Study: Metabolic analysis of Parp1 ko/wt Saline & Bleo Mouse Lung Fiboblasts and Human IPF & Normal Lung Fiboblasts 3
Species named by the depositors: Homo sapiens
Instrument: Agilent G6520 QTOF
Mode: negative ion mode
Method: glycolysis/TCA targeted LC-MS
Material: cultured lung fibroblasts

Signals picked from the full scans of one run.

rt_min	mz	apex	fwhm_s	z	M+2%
3.47	365.141	8.9e2	17	-	-
3.47	785.527	8.6e2	16	-	-
3.47	431.127	5.8e2	5	-	-
3.48	310.126	1.5e3	10	-	-
3.48	425.245	1.2e3	11	-	-
3.48	209.069	7.7e2	35	-	-
3.50	247.039	1.3e3	31	-	-
3.50	800.551	1.1e3	27	1	-
3.50	322.212	8.5e2	16	-	-
3.50	118.975	5.8e2	8	-	-
3.52	476.276	8.8e2	9	-	-
3.52	225.077	7.8e2	19	-	-
3.52	242.173	7.3e2	26	-	-
3.53	765.505	9.5e2	6	-	-
3.53	438.294	9.4e2	28	-	-
3.53	723.506	7.6e2	51	-	-
3.53	411.242	7.5e2	15	-	-
3.53	467.303	6.5e2	20	-	-
3.53	787.533	6.1e2	19	-	-
3.55	717.474	1.1e3	34	1	-
3.55	698.616	6.5e2	16	-	-
3.55	790.543	6.4e2	19	-	-
3.55	245.073	6.3e2	12	-	-
3.55	199.169	6.0e2	17	-	-
3.55	131.032	6.0e2	9	-	-
3.57	150.933	9.3e2	93	-	-
3.57	469.943	6.1e2	33	-	-
3.58	271.090	8.4e2	9	-	-
3.58	453.278	6.5e2	7	-	-
3.60	367.220	1.2e3	17	-	-
3.60	994.029	6.8e2	31	-	-
3.62	397.227	1.0e3	18	-	-
3.62	763.533	7.0e2	19	-	-
3.62	411.237	6.5e2	8	-	-
3.62	451.266	6.3e2	17	-	-
3.62	481.960	6.2e2	29	-	-
3.62	469.284	5.8e2	11	-	-
3.63	367.214	1.1e3	9	-	-
3.63	425.252	1.0e3	9	-	-
3.65	435.204	1.6e3	16	1	-
3.65	734.510	1.5e3	23	1	-
3.65	240.078	1.2e3	28	-	-
3.65	805.485	8.5e2	32	1	-
3.65	437.215	6.9e2	5	-	-
3.65	338.209	6.4e2	8	-	-
3.65	199.166	5.9e2	9	-	-
3.65	116.927	5.8e2	18	-	-
3.67	319.120	9.4e2	21	-	-
3.67	441.246	7.7e2	18	-	-
3.67	187.096	6.7e2	35	-	-
3.68	572.483	7.9e2	18	-	-
3.70	150.936	8.1e2	8	-	-
3.70	135.046	7.8e2	13	-	-
3.72	349.206	1.2e3	13	-	-
3.72	1062.018	9.2e2	204	-	-
3.72	493.322	6.1e2	15	-	-
3.73	227.201	1.6e3	99	-	-
3.73	208.071	1.4e3	71	-	-
3.73	1046.004	1.0e3	134	-	-
3.73	593.980	7.2e2	28	-	-
3.73	325.086	5.9e2	11	-	-
3.75	341.199	1.1e3	15	-	-
3.75	439.374	9.4e2	9	-	-
3.75	347.005	7.4e2	8	-	-
3.75	423.416	5.9e2	22	-	-
3.77	267.146	1.4e3	16	-	-
3.77	425.361	1.0e3	17	-	-
3.77	177.039	8.3e2	16	-	-
3.77	792.521	7.2e2	10	-	-
3.77	815.488	6.9e2	34	-	-
3.77	455.313	6.1e2	9	-	-
3.78	183.005	1.2e3	9	-	-
3.78	395.387	7.7e2	20	-	-
3.78	968.999	7.2e2	48	-	-
3.78	884.010	6.5e2	9	-	-
3.80	305.025	7.8e2	12	-	-
3.82	450.261	9.5e2	9	-	-
3.82	417.209	8.1e2	12	-	-
3.82	765.527	6.1e2	11	-	-
3.83	183.008	1.4e3	25	-	-
3.83	235.182	8.8e2	24	-	-
3.83	411.347	8.0e2	26	-	-
3.83	684.599	6.2e2	19	-	-
3.83	335.131	5.9e2	11	-	-
3.85	172.958	1.2e3	58	-	-
3.85	303.213	1.2e3	11	-	-
3.85	242.176	7.9e2	21	-	-
3.87	174.991	8.3e2	32	-	-
3.87	131.035	8.1e2	26	-	-
3.88	572.478	6.6e2	25	-	-
3.90	693.469	6.3e2	27	-	-
3.92	437.226	1.1e3	8	-	-
3.92	858.972	7.8e2	16	-	-
3.92	363.323	7.0e2	13	-	-
3.92	340.327	6.8e2	11	-	-
3.92	212.086	6.7e2	7	-	-
3.92	325.080	6.6e2	15	-	-
3.93	365.341	1.4e3	22	1	-
3.93	353.341	1.1e3	23	-	-
3.93	421.114	6.4e2	12	-	-
3.95	136.891	1.0e3	29	-	-
3.95	323.175	7.4e2	8	-	-
3.95	342.156	6.2e2	10	-	-
3.95	340.991	6.0e2	21	-	-
3.97	325.308	1.3e3	17	-	-
3.97	368.361	7.2e2	21	-	-
3.98	693.975	9.9e2	16	-	-
3.98	467.301	9.9e2	31	-	-
3.98	241.081	7.0e2	18	-	-
4.00	237.116	9.6e2	23	-	-
4.00	251.134	7.7e2	28	-	-
4.00	792.521	6.9e2	6	-	-
4.02	397.330	1.7e3	27	1	-
4.02	101.023	1.5e3	41	-	-
4.02	360.294	8.3e2	10	-	-
4.02	798.537	8.0e2	22	-	-
4.02	390.269	5.8e2	11	-	-
4.02	211.069	5.8e2	19	-	-
4.03	367.109	1.1e3	9	-	-
4.03	223.022	9.3e2	13	-	-
4.03	187.097	5.9e2	10	-	-
4.05	360.298	9.5e2	20	-	-
4.05	347.009	8.3e2	41	-	-
4.05	1036.065	7.7e2	17	-	-
4.05	276.170	6.4e2	19	-	-
4.05	824.549	6.0e2	32	-	-
4.07	176.044	1.6e3	118	-	-
4.07	240.081	1.5e3	16	-	-
4.07	219.041	9.4e2	46	-	-
4.07	299.001	9.0e2	23	-	-
4.08	383.316	1.2e3	21	-	-
4.08	361.307	9.1e2	20	-	-
4.08	305.015	7.7e2	12	-	-
4.08	381.369	7.2e2	11	-	-
4.08	421.115	6.8e2	8	-	-
4.10	298.153	1.6e3	15	-	-
4.10	369.296	1.1e3	12	-	-
4.10	1046.012	7.1e2	14	-	-
4.10	387.186	6.2e2	7	-	-
4.10	188.043	6.2e2	14	-	-
4.10	369.121	6.1e2	20	-	-
4.10	421.108	6.1e2	15	-	-
4.10	116.071	6.0e2	6	-	-
4.12	337.309	1.6e3	24	1	-
4.12	212.087	1.1e3	8	-	-
4.12	785.979	8.6e2	9	-	-
4.12	481.299	8.2e2	14	-	-
4.12	125.024	7.4e2	50	-	-
4.12	275.052	6.5e2	18	-	-
4.15	179.176	9.2e2	49	-	-
4.15	299.150	9.2e2	13	-	-
4.15	764.520	9.0e2	13	1	-
4.17	335.292	9.1e2	27	-	-
4.18	310.280	1.7e3	32	-	-
4.18	172.955	9.0e2	16	-	-
4.18	209.078	7.8e2	22	-	-
4.18	343.244	7.2e2	13	-	-
4.18	95.013	6.9e2	58	-	-
4.18	142.020	6.7e2	28	-	-
4.18	242.175	6.7e2	19	-	-
4.20	1031.015	9.9e2	165	-	-
4.20	994.026	7.4e2	110	-	-
4.20	340.994	6.3e2	11	-	-
4.22	481.961	6.9e2	10	-	-
4.22	188.039	6.0e2	15	-	-
4.23	208.069	1.1e3	26	-	-
4.23	212.090	9.1e2	19	-	-
4.23	334.283	8.9e2	24	-	-
4.23	177.039	7.9e2	24	-	-
4.23	199.169	7.6e2	38	-	-
4.23	465.313	6.5e2	12	-	-
4.25	85.029	1.3e3	89	-	-
4.25	769.509	9.7e2	10	-	-
4.25	356.267	7.7e2	13	-	-
4.25	307.187	6.5e2	8	-	-
4.25	152.930	5.9e2	31	-	-
4.27	143.034	1.6e3	77	-	-
4.27	235.177	9.3e2	19	-	-
4.27	131.036	8.9e2	6	-	-
4.27	822.529	7.5e2	10	-	-
4.27	381.242	7.0e2	29	-	-
4.27	221.060	6.2e2	8	-	-
4.28	366.218	8.6e2	28	-	-
4.28	286.275	7.9e2	14	-	-
4.28	377.237	7.9e2	8	-	-
4.28	358.274	7.2e2	6	-	-
4.28	271.087	6.5e2	21	-	-
4.28	249.152	5.8e2	6	-	-
4.30	364.214	1.3e3	23	-	-
4.30	1008.004	1.2e3	90	-	-
4.30	174.990	7.5e2	5	-	-
4.30	757.980	7.0e2	64	-	-
4.30	1006.981	6.1e2	9	-	-
4.30	356.174	6.1e2	30	-	-
4.32	603.956	1.1e3	16	-	-
4.32	715.972	1.1e3	146	-	-
4.32	508.303	7.9e2	18	-	-
4.32	1010.022	5.8e2	69	-	-
4.33	509.317	1.5e3	15	-	-
4.33	508.297	8.8e2	19	-	-
4.33	298.997	7.7e2	8	-	-
4.33	296.264	6.9e2	9	-	-
4.33	326.187	6.6e2	15	-	-
4.33	291.162	6.6e2	18	-	-
4.37	131.033	1.3e3	22	-	-
4.37	171.101	1.3e3	17	-	-
4.37	895.566	8.1e2	36	-	-
4.38	485.311	1.3e3	25	-	-
4.38	219.039	6.1e2	12	-	-
4.40	208.072	1.2e3	15	-	-
4.40	367.230	1.2e3	12	-	-
4.40	299.259	1.0e3	10	-	-
4.40	793.507	8.5e2	9	-	-
4.40	286.272	8.0e2	7	-	-
4.40	149.045	7.1e2	28	-	-
4.40	845.541	7.1e2	24	-	-
4.42	71.014	1.5e3	70	-	-
4.42	187.097	8.9e2	9	-	-
4.42	459.299	8.3e2	6	-	-
4.42	223.022	7.4e2	10	-	-
4.42	157.037	7.0e2	8	-	-
4.42	767.535	6.3e2	17	-	-
4.42	282.405	5.9e2	28	-	-
4.43	807.995	1.3e3	10	-	-
4.43	481.286	1.2e3	17	-	-
4.43	337.200	1.1e3	18	-	-
4.43	911.565	1.0e3	38	-	-
4.43	183.006	8.5e2	57	-	-
4.45	909.546	9.0e2	23	1	-
4.45	828.990	7.5e2	16	-	-
4.45	842.516	6.9e2	22	-	-
4.45	593.977	6.9e2	90	-	-
4.45	899.568	5.9e2	32	-	-
4.47	319.242	1.5e3	9	-	-
4.47	509.306	1.4e3	11	-	-
4.47	259.243	7.3e2	15	-	-
4.47	858.973	6.1e2	30	-	-
4.47	896.572	6.1e2	37	-	-
4.48	377.234	1.3e3	24	-	-
4.52	179.177	9.8e2	15	-	-
4.52	481.292	9.4e2	7	-	-
4.52	199.165	8.6e2	20	-	-
4.52	897.573	8.3e2	22	1	-
4.52	229.083	8.0e2	25	-	-
4.52	912.569	6.9e2	26	1	-
4.53	881.516	1.5e3	40	1	-
4.53	212.086	1.3e3	36	-	-
4.53	301.372	8.1e2	20	-	-
4.53	865.497	6.9e2	10	-	-
4.53	352.218	6.3e2	13	-	-
4.55	294.069	1.1e3	47	-	-
4.55	129.091	1.0e3	33	-	-
4.55	459.292	9.0e2	26	-	-
4.55	999.018	9.0e2	34	-	-
4.55	209.072	6.2e2	12	-	-
4.58	1176.235	1.6e3	40	1	-
4.58	171.101	1.3e3	33	-	-
4.58	868.538	1.3e3	32	-	-
4.58	317.222	1.3e3	17	-	-
4.58	132.091	1.1e3	62	-	-
4.58	897.016	1.0e3	32	-	-
4.58	884.007	1.0e3	46	-	-
4.58	187.097	8.3e2	14	-	-
4.58	284.420	7.3e2	5	-	-
4.60	855.511	1.3e3	39	-	-
4.60	844.537	1.1e3	46	-	-
4.62	513.225	9.7e2	49	-	-
4.62	256.379	8.9e2	14	-	-
4.62	212.089	8.4e2	10	-	-
4.62	117.015	7.7e2	34	-	-
4.62	279.383	7.6e2	29	-	-
4.62	291.218	7.1e2	16	-	-
4.62	347.010	7.0e2	28	-	-
4.62	421.117	6.2e2	18	-	-
4.63	315.216	6.5e2	15	-	-
4.65	299.001	7.0e2	6	-	-
4.67	749.518	1.0e3	9	-	-
4.67	481.300	9.8e2	14	-	-
4.67	356.176	6.4e2	43	-	-
4.67	898.581	6.1e2	14	-	-
4.68	278.220	1.0e3	31	-	-
4.68	882.519	9.3e2	38	-	-
4.68	122.031	6.2e2	23	-	-
4.70	241.077	1.4e3	32	-	-
4.70	259.095	1.0e3	10	-	-
4.70	305.016	7.9e2	9	-	-
4.70	138.055	7.7e2	5	-	-
4.70	223.022	6.6e2	15	-	-
4.72	379.247	9.9e2	14	-	-
4.72	363.207	8.7e2	11	-	-
4.72	856.516	8.2e2	44	-	-
4.72	230.993	8.2e2	26	-	-
4.72	345.012	6.4e2	8	-	-
4.72	725.526	6.1e2	75	-	-
4.72	469.943	5.8e2	47	-	-
4.73	208.072	1.1e3	19	-	-
4.75	343.229	7.2e2	9	-	-
4.77	271.229	1.6e3	34	-	-
4.77	239.201	1.3e3	6	-	-
4.77	294.073	1.1e3	13	-	-
4.77	278.223	1.0e3	9	-	-
4.77	294.184	8.0e2	18	-	-
4.77	153.054	6.9e2	8	-	-
4.77	225.074	6.6e2	26	-	-
4.78	268.237	1.6e3	23	-	-
4.78	241.074	1.2e3	33	-	-
4.78	889.564	9.2e2	33	-	-
4.78	511.306	8.1e2	12	-	-
4.78	153.028	8.1e2	12	-	-
4.78	352.222	7.0e2	27	-	-
4.78	275.051	6.1e2	21	-	-
4.78	265.211	5.8e2	6	-	-
4.80	873.554	7.5e2	8	-	-
4.80	959.485	7.4e2	17	-	-
4.80	845.550	6.7e2	12	-	-
4.82	177.041	7.7e2	27	-	-
4.83	795.515	7.8e2	38	-	-
4.83	166.047	5.9e2	15	-	-
4.85	433.281	1.2e3	28	-	-
4.87	513.219	1.0e3	21	-	-
4.87	860.531	6.2e2	46	-	-
4.88	387.184	1.1e3	49	-	-
4.88	349.203	1.1e3	28	1	-
4.88	421.113	8.8e2	11	-	-
4.88	833.518	6.8e2	34	-	-
4.88	841.509	6.5e2	27	-	-
4.88	817.497	6.5e2	9	-	-
4.88	317.115	6.5e2	8	-	-
4.88	861.555	6.3e2	24	-	-
4.88	447.128	6.3e2	10	-	-
4.90	345.242	1.0e3	34	-	-
4.90	271.085	8.7e2	24	-	-
4.90	259.100	8.3e2	22	-	-
4.90	835.531	7.7e2	38	-	-
4.90	347.258	7.7e2	31	-	-
4.90	195.138	7.3e2	60	-	-
4.90	865.503	6.3e2	50	-	-
4.92	559.301	1.4e3	32	-	-
4.92	235.178	1.3e3	32	-	-
4.92	169.068	9.1e2	28	-	-
4.92	244.068	8.4e2	22	-	-
4.92	723.494	5.8e2	9	-	-
4.93	176.988	1.1e3	67	-	-
4.93	305.020	9.5e2	16	-	-
4.93	307.255	8.6e2	11	-	-
4.93	873.565	7.1e2	23	-	-
4.95	447.133	1.0e3	40	-	-
4.95	128.037	9.5e2	11	-	-
4.97	317.216	8.0e2	8	-	-
4.97	943.510	5.9e2	32	-	-
4.97	560.311	5.8e2	22	-	-
4.98	218.034	9.3e2	9	-	-
4.98	174.991	9.1e2	40	-	-
4.98	444.965	6.1e2	5	-	-
5.00	511.298	1.5e3	40	-	-
5.00	558.289	1.4e3	40	-	-
5.00	343.223	7.2e2	14	-	-
5.00	820.526	6.9e2	36	-	-
5.00	101.024	6.5e2	7	-	-
5.00	534.295	6.0e2	7	-	-
5.00	684.597	5.9e2	17	-	-
5.02	243.198	1.1e3	25	-	-
5.02	387.175	8.7e2	24	-	-
5.02	935.962	8.2e2	8	-	-
5.02	821.534	7.1e2	48	-	-
5.03	123.044	6.4e2	24	-	-
5.03	407.262	6.3e2	22	-	-
5.03	828.989	5.8e2	22	-	-
5.05	508.275	1.2e3	43	-	-
5.05	337.219	6.3e2	13	-	-
5.07	330.253	6.8e2	12	-	-
5.07	209.069	5.8e2	18	-	-
5.08	275.052	6.9e2	18	-	-
5.10	150.047	1.4e3	9	-	-
5.10	421.111	1.0e3	5	-	-
5.10	172.991	9.5e2	16	-	-
5.10	299.002	8.6e2	18	-	-
5.10	325.181	7.8e2	20	-	-
5.10	767.540	7.5e2	34	-	-
5.10	603.953	6.9e2	9	-	-
5.10	152.933	6.8e2	13	-	-
5.10	340.995	6.4e2	17	-	-
5.12	243.191	1.0e3	18	-	-
5.12	325.186	9.8e2	17	-	-
5.12	492.043	6.9e2	37	-	-
5.12	247.167	5.8e2	15	-	-
5.13	285.269	8.8e2	9	-	-
5.13	221.062	7.7e2	23	-	-
5.13	321.235	7.3e2	17	-	-
5.15	294.072	1.3e3	12	-	-
5.15	201.034	7.1e2	17	-	-
5.15	239.017	6.0e2	19	-	-
5.17	169.071	5.9e2	16	-	-
5.18	317.120	9.2e2	27	-	-
5.18	745.502	8.3e2	28	-	-
5.18	433.325	7.6e2	16	-	-
5.18	534.292	6.9e2	8	-	-
5.18	198.071	5.8e2	12	-	-
5.20	153.032	1.2e3	28	-	-
5.20	218.032	1.0e3	15	-	-
